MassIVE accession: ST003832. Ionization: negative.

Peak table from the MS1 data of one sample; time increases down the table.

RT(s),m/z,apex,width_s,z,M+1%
1161,460.755,4.1e4,11,-,-
1162,376.772,1.5e5,20,-,-
1162,177.932,1.3e5,25,-,-
1162,117.963,7.9e4,32,-,-
1162,118.964,6.9e4,28,-,-
1162,114.980,5.2e4,36,-,-
1162,116.964,5.1e4,20,-,-
1162,538.702,4.2e4,20,-,-
1163,514.684,4.9e4,22,-,-
1163,74.968,1.6e5,32,-,-
1163,210.882,5.3e4,22,-,-
1164,238.865,5.7e4,19,-,-
1165,162.948,1.8e5,31,-,-
1165,432.739,5.3e4,21,-,-
1166,430.741,1.5e5,24,-,-
1166,634.627,7.2e4,22,-,-
1166,96.989,4.4e4,23,-,-
1167,596.670,8.3e4,24,-,-
1167,474.731,6.9e4,20,-,-
1168,598.668,4.5e4,23,-,-
1168,718.610,4.1e4,25,-,-
1171,512.686,9.8e4,22,-,-
1171,101.025,3.5e5,9,-,-
1171,552.678,5.0e4,24,-,-
1172,99.009,5.0e5,6,-,-
1174,114.020,1.3e5,82,-,-
1177,94.993,2.2e5,43,-,-
1180,244.906,2.2e5,3,-,-
1180,310.878,1.4e5,3,-,-
1180,366.845,1.1e5,3,-,-
1180,432.817,8.2e4,3,-,-
1182,99.009,4.6e5,8,-,-
1188,570.731,4.0e4,14,-,-
1191,111.009,3.6e5,9,-,-
